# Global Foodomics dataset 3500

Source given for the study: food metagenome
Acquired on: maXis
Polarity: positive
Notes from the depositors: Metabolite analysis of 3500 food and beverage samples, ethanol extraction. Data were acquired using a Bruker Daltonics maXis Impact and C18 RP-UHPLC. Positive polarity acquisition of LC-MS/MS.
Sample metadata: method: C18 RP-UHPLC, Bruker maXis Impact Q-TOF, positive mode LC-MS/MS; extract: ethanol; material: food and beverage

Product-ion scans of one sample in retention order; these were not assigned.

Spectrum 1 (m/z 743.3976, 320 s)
mass | I(rel)
70.066 | 174
183.149 | 750
184.154 | 119
211.144 | 411
212.146 | 134
219.133 | 95
281.149 | 1000
316.186 | 835
317.190 | 234
428.222 | 337

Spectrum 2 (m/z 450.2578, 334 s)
mass | I(rel)
206.079 | 46
207.114 | 45
224.090 | 165
225.086 | 38
291.167 | 61
337.175 | 1000
338.174 | 186
447.206 | 36
450.258 | 900

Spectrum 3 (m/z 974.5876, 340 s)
mass | I(rel)
338.211 | 19
861.500 | 18
974.590 | 1000

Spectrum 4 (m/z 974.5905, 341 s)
mass | I(rel)
136.076 | 18
619.374 | 19
644.013 | 18
972.423 | 21
974.588 | 1000

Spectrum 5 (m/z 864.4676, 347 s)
mass | I(rel)
412.246 | 11
483.279 | 11
703.436 | 46
704.442 | 17
731.432 | 20
732.433 | 17
749.437 | 15
820.433 | 16
846.471 | 14
864.471 | 1000

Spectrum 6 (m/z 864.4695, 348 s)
mass | I(rel)
507.610 | 34
541.297 | 32
703.433 | 49
731.433 | 35
864.468 | 1000

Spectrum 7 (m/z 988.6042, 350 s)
mass | I(rel)
163.041 | 53
553.363 | 40
875.533 | 47
988.604 | 1000

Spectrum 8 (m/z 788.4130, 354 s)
mass | I(rel)
717.381 | 113
718.373 | 71
788.416 | 1000

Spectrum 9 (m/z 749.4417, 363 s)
mass | I(rel)
120.081 | 8
523.277 | 14
538.329 | 8
590.346 | 10
591.351 | 8
636.359 | 122
637.363 | 41
705.411 | 17
731.420 | 9
749.440 | 1000

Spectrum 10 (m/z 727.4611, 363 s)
mass | I(rel)
295.166 | 171
313.176 | 453
314.179 | 87
384.248 | 121
394.233 | 594
395.238 | 162
412.244 | 1000
413.248 | 218
483.282 | 790
484.284 | 255

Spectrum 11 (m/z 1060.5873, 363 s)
mass | I(rel)
749.439 | 100
750.431 | 70
927.541 | 60
1060.592 | 1000

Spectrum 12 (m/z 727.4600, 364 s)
mass | I(rel)
295.165 | 302
313.176 | 552
314.181 | 119
384.250 | 116
394.233 | 680
395.237 | 194
412.244 | 1000
413.248 | 299
483.282 | 779
484.284 | 217

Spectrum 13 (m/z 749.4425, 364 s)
mass | I(rel)
523.274 | 20
524.277 | 10
590.347 | 12
592.333 | 11
618.348 | 14
636.358 | 150
637.361 | 52
638.362 | 10
705.426 | 12
749.442 | 1000

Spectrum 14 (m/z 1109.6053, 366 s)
mass | I(rel)
394.235 | 126
412.245 | 404
413.243 | 97
483.281 | 1000
484.285 | 203
596.364 | 708
597.370 | 235
627.335 | 119
698.372 | 113
709.449 | 284

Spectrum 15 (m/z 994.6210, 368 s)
mass | I(rel)
267.135 | 469
380.219 | 1000
479.287 | 561
562.326 | 652
580.334 | 475
661.391 | 843
662.397 | 422
679.406 | 332
750.438 | 695
751.440 | 299

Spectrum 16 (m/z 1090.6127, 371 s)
mass | I(rel)
394.239 | 128
412.246 | 422
483.281 | 1000
484.283 | 328
596.368 | 417
597.368 | 211
608.345 | 117
679.386 | 106
709.452 | 248
710.463 | 103

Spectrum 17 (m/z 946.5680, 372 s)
mass | I(rel)
338.174 | 81
832.473 | 103
946.566 | 1000

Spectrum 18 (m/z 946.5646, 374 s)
mass | I(rel)
338.173 | 35
393.253 | 72
832.482 | 102
833.489 | 35
946.567 | 1000

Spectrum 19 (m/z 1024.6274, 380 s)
mass | I(rel)
295.201 | 386
394.269 | 494
477.310 | 358
495.318 | 295
576.376 | 690
594.386 | 332
665.423 | 1000
666.429 | 407
778.503 | 450
779.513 | 315

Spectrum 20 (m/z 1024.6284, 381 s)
mass | I(rel)
182.118 | 269
295.202 | 620
394.272 | 396
477.308 | 609
495.317 | 400
576.378 | 729
594.389 | 402
665.424 | 1000
666.431 | 366
778.508 | 488

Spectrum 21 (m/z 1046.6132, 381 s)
mass | I(rel)
1043.618 | 56
1046.609 | 1000

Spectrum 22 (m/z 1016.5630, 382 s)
mass | I(rel)
505.304 | 36
588.339 | 31
688.404 | 28
776.454 | 26
945.521 | 34
1016.564 | 1000

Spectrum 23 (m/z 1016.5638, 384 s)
mass | I(rel)
438.304 | 40
608.354 | 43
1016.562 | 1000

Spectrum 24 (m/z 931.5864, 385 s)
mass | I(rel)
338.172 | 48
929.432 | 53
931.586 | 1000

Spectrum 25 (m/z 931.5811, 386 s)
mass | I(rel)
86.099 | 36
931.585 | 1000

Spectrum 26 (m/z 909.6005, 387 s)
mass | I(rel)
182.118 | 357
295.202 | 1000
394.271 | 662
477.306 | 837
495.321 | 492
576.377 | 772
577.378 | 390
594.385 | 293
665.424 | 574
666.430 | 336

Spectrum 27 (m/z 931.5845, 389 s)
mass | I(rel)
818.496 | 31
931.584 | 1000

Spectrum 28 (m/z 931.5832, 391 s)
mass | I(rel)
86.097 | 37
297.222 | 29
302.150 | 25
325.212 | 88
326.215 | 34
377.181 | 133
378.185 | 38
438.295 | 99
439.299 | 80
931.582 | 1000

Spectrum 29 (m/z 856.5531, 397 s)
mass | I(rel)
86.097 | 153
311.233 | 1000
312.240 | 151
320.158 | 360
321.159 | 122
396.322 | 62
424.318 | 667
425.319 | 256
537.403 | 157
538.406 | 91

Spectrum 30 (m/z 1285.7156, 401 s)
mass | I(rel)
325.212 | 190
403.196 | 136
438.296 | 383
439.301 | 90
531.253 | 128
551.379 | 193
735.345 | 1000
736.348 | 395
737.353 | 139
848.427 | 116

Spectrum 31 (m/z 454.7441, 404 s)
mass | I(rel)
120.081 | 501
329.701 | 169
332.193 | 101
352.700 | 597
353.200 | 346
353.698 | 102
358.206 | 163
381.209 | 1000
381.711 | 346
454.746 | 341

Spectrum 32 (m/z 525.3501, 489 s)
mass | I(rel)
525.351 | 1000

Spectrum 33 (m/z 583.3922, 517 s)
mass | I(rel)
558.010 | 50
583.393 | 1000

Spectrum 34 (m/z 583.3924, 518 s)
mass | I(rel)
558.019 | 33
583.394 | 1000

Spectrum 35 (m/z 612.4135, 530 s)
mass | I(rel)
612.415 | 1000

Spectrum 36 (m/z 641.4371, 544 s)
mass | I(rel)
283.264 | 28
641.437 | 1000

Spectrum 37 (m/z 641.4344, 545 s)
mass | I(rel)
641.437 | 1000

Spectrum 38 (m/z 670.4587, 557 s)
mass | I(rel)
670.457 | 1000
670.959 | 828

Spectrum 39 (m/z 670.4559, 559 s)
mass | I(rel)
311.290 | 34
670.457 | 1000

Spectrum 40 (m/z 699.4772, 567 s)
mass | I(rel)
699.477 | 1000

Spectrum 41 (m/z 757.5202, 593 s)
mass | I(rel)
757.519 | 1000

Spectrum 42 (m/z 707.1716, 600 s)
mass | I(rel)
707.168 | 1000

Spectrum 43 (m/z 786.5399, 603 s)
mass | I(rel)
786.541 | 1000

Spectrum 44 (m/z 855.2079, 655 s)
mass | I(rel)
284.807 | 44
855.206 | 1000

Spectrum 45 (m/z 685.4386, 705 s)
mass | I(rel)
173.990 | 8
195.973 | 10
237.988 | 8
295.897 | 15
317.882 | 13
368.958 | 13
685.439 | 1000

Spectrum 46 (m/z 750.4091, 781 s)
mass | I(rel)
295.902 | 49
317.878 | 101
386.958 | 51
709.382 | 1000
710.383 | 617
711.382 | 521
712.384 | 224
713.406 | 66

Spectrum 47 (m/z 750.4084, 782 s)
mass | I(rel)
237.983 | 41
295.898 | 69
317.881 | 72
709.381 | 1000
710.385 | 399
711.380 | 468
712.377 | 165
747.568 | 44

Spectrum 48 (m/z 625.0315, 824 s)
mass | I(rel)
393.970 | 22
415.974 | 15
455.988 | 23
475.994 | 26
477.990 | 40
540.006 | 108
541.009 | 15
558.016 | 41
622.029 | 1000
623.032 | 189

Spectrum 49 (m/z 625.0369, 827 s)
mass | I(rel)
393.970 | 23
413.977 | 17
415.972 | 16
455.987 | 19
475.994 | 26
477.990 | 43
540.005 | 107
558.018 | 39
622.029 | 1000
623.032 | 184

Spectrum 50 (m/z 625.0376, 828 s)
mass | I(rel)
393.971 | 23
413.976 | 14
455.987 | 23
475.993 | 25
477.989 | 40
540.006 | 110
541.010 | 14
558.017 | 42
622.029 | 1000
623.032 | 183
